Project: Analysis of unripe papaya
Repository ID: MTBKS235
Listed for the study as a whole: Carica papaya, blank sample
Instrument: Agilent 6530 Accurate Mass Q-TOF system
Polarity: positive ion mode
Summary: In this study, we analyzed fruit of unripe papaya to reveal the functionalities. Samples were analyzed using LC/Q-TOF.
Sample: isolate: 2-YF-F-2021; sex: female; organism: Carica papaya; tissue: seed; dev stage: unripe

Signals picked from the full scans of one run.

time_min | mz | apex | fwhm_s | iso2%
9.16 | 772.995 | 1.5e3 | 11 | -
9.16 | 435.025 | 1.3e3 | 18 | -
9.17 | 116.052 | 1.2e3 | 9 | -
9.18 | 522.015 | 1.2e3 | 4 | -
9.19 | 152.048 | 2.3e3 | 20 | -
9.19 | 182.979 | 1.4e3 | 6 | -
9.19 | 231.042 | 1.2e3 | 7 | -
9.21 | 329.112 | 1.4e3 | 3 | -
9.21 | 449.009 | 1.4e3 | 4 | -
9.21 | 354.055 | 1.2e3 | 2 | -
9.22 | 450.013 | 1.2e3 | 3 | -
9.22 | 117.057 | 1.3e3 | 7 | -
9.23 | 182.983 | 1.4e3 | 3 | -
9.23 | 128.025 | 1.3e3 | 8 | -
9.24 | 330.242 | 1.6e3 | 2 | -
9.27 | 182.979 | 1.4e3 | 4 | -
9.28 | 763.116 | 1.3e3 | 6 | -
9.28 | 449.005 | 1.4e3 | 6 | -
9.29 | 329.115 | 1.3e3 | 4 | -
9.31 | 330.244 | 1.2e3 | 1 | -
9.31 | 152.050 | 1.8e3 | 2 | -
9.37 | 261.141 | 1.7e3 | 12 | -
9.42 | 168.149 | 2.9e3 | 5 | -
9.45 | 175.975 | 1.2e3 | 7 | -
9.46 | 149.043 | 1.5e3 | 17 | -
9.48 | 182.981 | 1.6e3 | 11 | -
9.48 | 122.963 | 2.0e3 | 104 | -
9.53 | 129.021 | 1.2e3 | 6 | -
9.55 | 153.950 | 1.2e3 | 7 | -
9.57 | 128.024 | 1.6e3 | 15 | -
9.58 | 232.976 | 1.2e3 | 2 | -
9.59 | 182.978 | 1.7e3 | 4 | -
9.59 | 133.066 | 1.4e3 | 16 | -
9.64 | 153.948 | 1.6e3 | 36 | -
9.65 | 182.981 | 1.7e3 | 2 | -
9.65 | 232.981 | 1.2e3 | 2 | -
9.65 | 185.064 | 1.2e3 | 25 | -
9.69 | 182.978 | 1.8e3 | 8 | -
9.70 | 153.032 | 1.3e3 | 14 | -
9.70 | 140.954 | 1.5e3 | 28 | -
9.71 | 128.024 | 1.5e3 | 8 | -
9.72 | 152.037 | 1.7e3 | 11 | -
9.74 | 232.978 | 1.4e3 | 37 | -
9.77 | 152.039 | 1.4e3 | 3 | -
9.79 | 152.035 | 1.3e3 | 4 | -
9.79 | 129.024 | 1.2e3 | 2 | -
9.79 | 140.954 | 1.2e3 | 2 | -
9.82 | 169.051 | 1.2e3 | 23 | -
9.82 | 139.965 | 1.2e3 | 12 | -
9.83 | 134.059 | 2.6e3 | 11 | -
9.84 | 182.976 | 1.4e3 | 2 | -
9.85 | 151.949 | 2.3e3 | 54 | -
9.85 | 182.980 | 1.6e3 | 5 | -
9.86 | 153.032 | 1.2e3 | 8 | -
9.87 | 129.023 | 1.2e3 | 4 | -
9.87 | 129.020 | 1.2e3 | 4 | -
9.88 | 152.036 | 1.8e3 | 46 | -
9.89 | 140.955 | 1.4e3 | 12 | -
9.97 | 182.980 | 2.3e3 | 8 | -
10.00 | 157.998 | 1.6e3 | 2 | -
10.00 | 185.065 | 1.3e3 | 4 | -
10.01 | 153.948 | 1.4e3 | 6 | -
10.02 | 175.975 | 1.6e3 | 39 | -
10.05 | 129.022 | 1.3e3 | 11 | -
10.07 | 153.950 | 1.3e3 | 3 | -
10.09 | 128.952 | 1.3e3 | 11 | -
10.13 | 112.956 | 1.2e3 | 4 | -
10.14 | 128.024 | 1.6e3 | 28 | -
10.15 | 223.987 | 1.3e3 | 31 | -
10.15 | 140.954 | 1.3e3 | 3 | -
10.18 | 129.020 | 1.3e3 | 4 | -
10.19 | 133.066 | 1.4e3 | 47 | -
10.20 | 232.978 | 1.3e3 | 10 | -
10.20 | 153.032 | 1.3e3 | 25 | -
10.20 | 129.023 | 1.6e3 | 7 | -
10.21 | 157.998 | 1.4e3 | 2 | -
10.22 | 182.979 | 1.9e3 | 18 | -
10.23 | 140.953 | 1.2e3 | 4 | -
10.23 | 154.968 | 1.2e3 | 2 | -
10.28 | 175.976 | 1.4e3 | 7 | -
10.28 | 169.050 | 1.2e3 | 8 | -
10.31 | 149.044 | 1.3e3 | 29 | -
10.32 | 140.955 | 1.5e3 | 13 | -
10.32 | 185.063 | 1.3e3 | 6 | -
10.34 | 96.961 | 1.8e3 | 23 | -
10.34 | 223.987 | 1.2e3 | 18 | -
10.35 | 158.003 | 1.7e3 | 2 | -
10.36 | 128.024 | 1.8e3 | 12 | -
10.36 | 153.949 | 1.8e3 | 18 | -
10.37 | 182.974 | 1.7e3 | 2 | -
10.38 | 175.975 | 1.4e3 | 23 | -
10.38 | 152.034 | 1.5e3 | 2 | -
10.38 | 142.960 | 1.2e3 | 18 | -
10.39 | 122.966 | 1.4e3 | 2 | -
10.40 | 186.956 | 1.2e3 | 4 | -
10.41 | 158.003 | 1.8e3 | 3 | -
10.41 | 182.978 | 2.0e3 | 3 | -
10.41 | 158.000 | 1.9e3 | 3 | -
10.43 | 129.021 | 1.4e3 | 5 | -
10.51 | 158.001 | 1.8e3 | 19 | -
